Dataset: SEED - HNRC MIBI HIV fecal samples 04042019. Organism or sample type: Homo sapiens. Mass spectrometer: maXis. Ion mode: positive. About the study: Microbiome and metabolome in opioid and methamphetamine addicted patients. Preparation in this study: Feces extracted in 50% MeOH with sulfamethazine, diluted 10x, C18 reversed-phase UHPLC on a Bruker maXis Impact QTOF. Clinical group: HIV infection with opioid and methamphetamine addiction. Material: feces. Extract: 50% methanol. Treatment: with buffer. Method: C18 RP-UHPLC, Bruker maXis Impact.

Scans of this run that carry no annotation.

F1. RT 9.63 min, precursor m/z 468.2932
104.9917[5];184.8891[5];208.0432[50];209.0489[13];210.0461[7];234.0566[9];248.0748[5];264.1030[9];400.2282[8];468.2926[100]

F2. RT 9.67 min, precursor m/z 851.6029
82.9433[3];342.7721[4];469.3283[4];849.5823[17];851.6028[100]

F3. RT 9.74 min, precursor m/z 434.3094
178.0963[2];181.0193[2];184.8899[3];434.3082[100]

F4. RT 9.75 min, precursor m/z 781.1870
268.2986[11];299.0628[9];301.0585[5];310.3214[14];355.0683[8];356.0697[6];357.0680[10];361.0251[5];373.0987[5];781.1883[100]

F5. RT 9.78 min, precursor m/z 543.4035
80.9501[6];82.9446[6];184.8872[13];270.2780[8];429.3362[8];499.2797[12];543.4008[100]

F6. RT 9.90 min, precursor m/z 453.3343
187.0361[100];188.0406[12];450.2903[25];451.2936[9];453.3311[12]

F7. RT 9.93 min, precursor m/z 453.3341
187.0357[100];188.0398[8];450.2894[46];451.2964[15];453.3385[12]

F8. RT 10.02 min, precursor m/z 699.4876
158.0804[11];201.1600[12];215.1793[13];321.2596[13];339.2690[35];414.2991[97];415.3039[19];669.4780[42];670.4850[26];699.4903[100]

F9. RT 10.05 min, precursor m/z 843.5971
234.1884[1];269.2443[3];308.2686[1];675.4977[8];676.4893[5];677.5079[14];678.5182[5];679.5156[2];699.4995[2];843.5978[100]

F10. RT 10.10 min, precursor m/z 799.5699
269.2469[3];471.3376[1];635.4683[2];799.5693[100]

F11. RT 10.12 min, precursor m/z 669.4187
414.2992[1];471.3459[1];669.4185[100]

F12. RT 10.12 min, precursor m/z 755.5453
216.9179[1];269.2419[1];471.3405[3];697.4789[3];699.4885[5];701.5231[1];723.4905[4];755.5436[100]

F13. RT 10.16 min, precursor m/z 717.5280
216.9256[3];497.2844[2];576.5005[2];713.4533[3];714.4468[48];714.5266[8];715.4609[15];717.5284[100]

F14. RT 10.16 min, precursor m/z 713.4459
710.5355[13];711.5183[100];713.4469[47]

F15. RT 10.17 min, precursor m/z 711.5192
233.1893[1];269.2479[1];454.2973[1];708.1682[1];709.1554[1];709.4866[1];711.5173[100]

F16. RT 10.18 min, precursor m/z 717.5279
414.3002[4];713.4432[4];713.5352[4];714.4488[74];714.5353[9];715.4504[18];717.5287[100]

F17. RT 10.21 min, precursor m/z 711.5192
269.2502[2];277.2144[1];339.2750[1];414.3020[2];584.5054[1];708.1723[1];708.4749[1];709.1653[3];709.5118[1];711.5201[100]

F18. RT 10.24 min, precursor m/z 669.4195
667.4915[60];669.4186[100]

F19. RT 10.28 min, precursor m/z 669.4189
322.2761[1];629.3796[2];630.3794[1];667.4913[29];669.4195[100]

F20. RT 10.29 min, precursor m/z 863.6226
233.1927[1];283.2660[2];284.2631[2];859.6522[1];860.6266[2];861.5067[1];861.6482[1];863.6235[100]

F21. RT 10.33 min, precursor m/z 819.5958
283.2626[1];284.2644[1];677.5062[1];678.5165[1];699.5005[2];700.5034[1];815.5992[1];816.6085[2];817.5889[1];819.5963[100]

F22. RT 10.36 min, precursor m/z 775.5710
283.2644[1];284.2666[1];355.0713[1];772.5762[1];775.5704[100]

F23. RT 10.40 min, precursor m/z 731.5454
419.2560[1];699.4925[1];728.5510[1];731.5446[100]

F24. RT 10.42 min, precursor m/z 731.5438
699.4976[1];728.5424[1];731.5435[100]

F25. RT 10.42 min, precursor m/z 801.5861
801.4998[10];801.5865[100]

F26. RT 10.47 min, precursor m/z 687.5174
684.5278[1];687.5179[100]

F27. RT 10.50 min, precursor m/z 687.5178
216.9217[1];226.9517[1];283.2642[1];309.2776[1];626.4058[1];684.5334[2];685.3824[1];685.4310[2];685.5636[1];687.5182[100]

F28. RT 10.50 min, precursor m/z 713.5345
216.9189[1];310.2736[1];355.2649[1];652.4993[1];673.4723[3];674.4789[2];675.4908[1];713.5335[100]

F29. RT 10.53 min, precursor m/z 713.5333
673.4807[1];674.4815[1];675.4905[3];676.5076[1];710.1649[1];713.5338[100]

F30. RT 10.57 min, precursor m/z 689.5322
449.2903[6];499.3759[4];560.4966[16];687.5166[30];689.5280[100]

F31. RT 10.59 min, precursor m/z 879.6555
499.3840[3];879.6553[100]

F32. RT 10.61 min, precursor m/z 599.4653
597.3417[1];599.4656[100]

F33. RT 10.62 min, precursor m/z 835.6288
216.9193[1];226.9538[1];278.2226[1];499.3795[1];701.5349[1];833.6157[1];835.6284[100]

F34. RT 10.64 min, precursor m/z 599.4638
90.9771[3];226.9538[3];597.3379[4];597.5126[4];599.4642[100]

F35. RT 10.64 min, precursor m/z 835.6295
226.9490[2];757.4789[2];835.6279[100]

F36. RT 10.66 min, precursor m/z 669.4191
349.2125[1];586.5198[2];587.5120[1];667.3992[1];669.4182[100]

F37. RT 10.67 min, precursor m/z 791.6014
158.9632[1];187.0350[1];226.9525[1];277.2070[1];299.0588[1];537.3497[1];713.4359[1];788.6013[1];789.5916[1];791.6018[100]

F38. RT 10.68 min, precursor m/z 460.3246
90.9774[4];184.8904[4];194.0277[13];195.0327[16];458.3293[4];460.3257[100]

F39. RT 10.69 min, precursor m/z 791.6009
187.0368[3];216.9228[2];226.9499[1];355.0702[1];361.2301[1];713.4451[2];789.5231[1];791.6031[100]

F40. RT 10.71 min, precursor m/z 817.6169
537.3525[1];815.6028[1];817.6170[100]

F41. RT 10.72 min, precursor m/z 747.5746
216.9222[1];493.3181[2];494.3183[1];745.5640[1];747.5748[100]

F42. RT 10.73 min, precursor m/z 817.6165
226.9496[3];817.6152[100]

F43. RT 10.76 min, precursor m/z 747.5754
216.9204[1];327.2266[2];493.3046[2];513.3871[2];669.4187[2];676.5024[2];701.5107[26];702.5149[14];703.5173[4];747.5751[100]

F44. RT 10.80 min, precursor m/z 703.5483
223.0664[1];327.2303[1];356.0739[1];419.2573[6];420.2582[2];449.2895[6];701.4321[1];701.5118[16];703.5491[100]

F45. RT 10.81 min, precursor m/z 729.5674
419.2532[2];449.2850[3];450.2931[1];675.4945[10];676.4960[3];685.4464[2];687.4488[1];727.4731[1];727.5355[1];729.5650[100]

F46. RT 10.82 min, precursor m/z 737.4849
80.9487[18];419.2571[16];675.4933[62];676.4992[44];677.5054[10];679.5291[20];701.5107[100];702.5144[51];734.4604[13];735.4481[10]

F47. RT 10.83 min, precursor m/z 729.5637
419.2556[1];449.2914[3];450.2901[1];669.4227[1];675.4910[8];676.5020[1];685.4355[10];686.4417[7];687.4400[3];729.5650[100]

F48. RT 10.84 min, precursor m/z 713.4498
80.9482[5];420.2646[1];513.3996[2];653.5102[7];654.5152[3];675.4966[14];676.5002[7];677.4995[1];711.4584[2];713.4459[100]

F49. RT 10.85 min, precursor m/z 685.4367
685.3287[1];685.4359[100];685.5336[3]

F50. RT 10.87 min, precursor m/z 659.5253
405.2633[9];406.2619[2];439.2070[5];495.2651[28];496.2713[2];551.3274[15];552.3331[2];607.3933[9];608.3935[2];659.5225[100]

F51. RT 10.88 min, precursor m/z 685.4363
405.2596[1];685.4363[100]

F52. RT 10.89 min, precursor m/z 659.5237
405.2643[8];439.2019[13];440.2055[2];495.2661[40];496.2694[9];551.3269[28];552.3288[6];607.3880[15];608.3918[2];659.5224[100]

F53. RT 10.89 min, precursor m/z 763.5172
101.0710[100];701.5094[14];702.5161[11];703.5199[6];759.5725[12];760.4739[7];760.5784[38];761.5862[15]

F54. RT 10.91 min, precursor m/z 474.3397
90.9771[1];208.0432[13];209.0492[6];210.0397[1];211.0457[1];474.3400[100]

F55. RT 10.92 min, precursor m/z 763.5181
101.0707[100];419.2522[6];701.5074[20];702.5208[12];703.5157[6];759.5778[5];760.4811[9];760.5767[32];761.4703[6];761.5809[21]

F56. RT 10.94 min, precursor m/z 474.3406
208.0426[15];209.0490[8];210.0501[1];474.3408[100]

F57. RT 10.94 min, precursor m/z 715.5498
713.4462[91];715.5496[100]

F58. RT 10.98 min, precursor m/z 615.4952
80.9479[1];216.9210[3];361.2373[11];362.2350[3];615.4954[100]

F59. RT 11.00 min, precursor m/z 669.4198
191.1412[1];215.1776[1];226.9553[2];311.2965[2];323.2722[1];341.2795[1];416.3129[3];417.3166[1];667.3778[1];669.4186[100]

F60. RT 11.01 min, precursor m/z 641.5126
80.9494[3];216.9208[2];226.9510[3];361.2368[11];362.2370[5];641.5111[100]

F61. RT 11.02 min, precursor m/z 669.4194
216.9215[2];226.9528[2];323.2733[1];341.2828[2];416.3157[2];667.5810[1];669.4203[100]

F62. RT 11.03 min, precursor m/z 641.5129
158.9659[4];216.9229[4];226.9496[4];361.2364[19];362.2345[5];639.5161[5];641.5125[100]

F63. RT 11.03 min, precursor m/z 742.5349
216.9213[6];226.9488[6];460.2780[18];461.2747[6];615.4821[10];701.5104[23];702.5165[14];703.5248[6];740.6047[6];742.5354[100]

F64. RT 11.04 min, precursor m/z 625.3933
393.9664[5];477.9918[5];540.0052[13];558.0145[5];622.0297[100];623.0312[28];625.3921[100]

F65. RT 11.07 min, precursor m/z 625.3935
477.9900[7];540.0090[13];558.0185[5];622.0291[96];623.0326[26];625.3926[100]

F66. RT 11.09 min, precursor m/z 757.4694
80.9483[2];226.9539[3];641.5220[3];701.5193[3];757.4712[100]

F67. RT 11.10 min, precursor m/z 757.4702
216.9214[3];218.9181[3];226.9490[3];701.5109[3];757.4691[100]

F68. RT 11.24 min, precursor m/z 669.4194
90.9759[1];158.9653[1];226.9546[1];588.5339[1];669.4192[100]

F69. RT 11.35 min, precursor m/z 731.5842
90.9779[5];218.9202[4];226.9498[9];729.4171[6];729.5036[19];730.0035[19];731.5773[100]

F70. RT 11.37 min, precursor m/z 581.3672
90.9771[1];282.2788[1];301.2110[6];302.2111[2];327.2258[11];328.2299[2];562.4800[1];579.3563[1];579.4977[1];581.3663[100]

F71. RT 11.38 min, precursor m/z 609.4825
327.2266[100];328.2298[21];609.4824[35]

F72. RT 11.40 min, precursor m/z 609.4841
90.9787[4];153.0452[4];327.2262[100];328.2281[25];607.5264[5];609.4869[44]

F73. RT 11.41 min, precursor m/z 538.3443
281.2956[16];282.2795[100];283.2826[20];284.2863[4];299.3053[17];300.3081[5];538.3422[51]

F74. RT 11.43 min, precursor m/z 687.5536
90.9741[3];226.9523[7];405.2622[14];685.4340[23];687.5530[100]

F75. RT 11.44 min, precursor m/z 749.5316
216.9167[5];329.2413[6];419.2570[20];669.4258[7];683.4937[9];684.5131[5];703.4186[5];703.5262[100];704.5300[56];705.5382[20]

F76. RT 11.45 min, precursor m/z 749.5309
327.2218[4];419.2554[11];420.2601[5];669.4239[10];683.4972[10];684.4941[4];703.5267[100];704.5275[50];705.5327[12]

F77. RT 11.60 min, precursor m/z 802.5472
226.9511[6];277.2192[5];802.5499[100]

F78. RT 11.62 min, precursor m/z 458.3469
90.9774[4];158.9669[2];443.3197[2];444.3247[1];456.7792[1];458.3464[100]

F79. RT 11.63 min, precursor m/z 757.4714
226.9520[12];361.2311[4];757.4677[100]

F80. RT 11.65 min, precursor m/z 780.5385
226.9502[4];615.0011[3];617.5103[4];713.4500[8];780.5356[100]

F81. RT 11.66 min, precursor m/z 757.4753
158.9630[3];226.9554[6];625.3891[4];755.4574[4];757.4732[100]

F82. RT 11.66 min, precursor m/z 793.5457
158.9650[5];226.9481[6];669.4263[4];713.4382[6];793.5445[100]

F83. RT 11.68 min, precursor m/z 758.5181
133.0874[5];216.9223[6];619.5237[3];625.4047[4];669.4218[6];758.5250[100]

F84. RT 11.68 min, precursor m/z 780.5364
713.4435[7];714.4437[5];719.5983[6];780.5359[100]

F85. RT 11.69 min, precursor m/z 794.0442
277.2144[3];625.3922[4];669.4128[7];670.4291[5];713.4418[9];758.5291[6];759.0206[6];759.5186[4];791.9219[4];794.0446[100]

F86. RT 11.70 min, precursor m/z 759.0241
226.9547[4];277.2133[4];451.2327[5];669.4137[3];757.4716[80];759.0267[100]

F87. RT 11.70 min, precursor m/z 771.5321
158.9645[4];216.9245[3];581.3679[3];625.3842[4];626.3916[3];643.5280[7];669.4183[6];713.4651[4];771.5310[100]

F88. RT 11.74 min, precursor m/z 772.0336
158.9646[3];226.9508[3];355.0718[2];407.2175[2];581.3635[3];625.3920[3];737.0162[3];769.5507[2];770.4998[2];772.0326[100]

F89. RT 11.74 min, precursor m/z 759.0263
757.4716[100];759.0259[64]

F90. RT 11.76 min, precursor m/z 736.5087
226.9474[4];407.2048[3];581.3586[3];625.3979[4];669.4194[7];671.4227[3];713.4341[3];734.5502[3];736.5099[100]

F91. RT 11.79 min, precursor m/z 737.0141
158.9623[4];625.3915[3];669.4225[9];670.4288[5];735.4910[3];737.0118[100]

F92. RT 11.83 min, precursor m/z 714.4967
226.9546[3];233.1928[2];451.2260[2];474.3397[4];537.3457[3];625.3878[3];669.4178[4];714.4966[100]

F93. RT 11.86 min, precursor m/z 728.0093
90.9759[4];158.9621[3];277.2155[3];625.3899[3];669.4202[3];685.4471[9];686.4468[6];728.0067[100]

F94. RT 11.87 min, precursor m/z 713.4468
90.9772[2];625.3962[3];710.1651[2];713.4457[100]

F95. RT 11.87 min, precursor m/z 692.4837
226.9506[5];463.3545[19];464.3637[5];581.3665[4];625.3892[8];626.4056[3];692.4862[100]

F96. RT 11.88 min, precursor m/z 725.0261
90.9771[61];226.9552[58];254.2155[36];537.3378[32];625.3923[95];685.4409[100];686.4390[66];692.4902[43];692.9877[64];725.0158[40]

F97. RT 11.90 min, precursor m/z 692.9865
218.9248[6];226.9554[6];463.3542[14];464.3607[4];537.3309[3];581.3640[6];625.3923[11];670.4277[3];691.4625[6];692.9854[100]

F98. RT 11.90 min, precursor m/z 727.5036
226.9531[5];277.2189[4];361.2340[4];685.4370[17];686.4434[4];692.4808[5];727.5063[100]

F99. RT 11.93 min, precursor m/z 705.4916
158.9662[3];537.3313[3];581.3715[5];625.3995[3];626.3960[3];669.4178[3];705.4907[100]

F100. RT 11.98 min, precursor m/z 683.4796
90.9768[6];226.9578[9];683.4804[100]
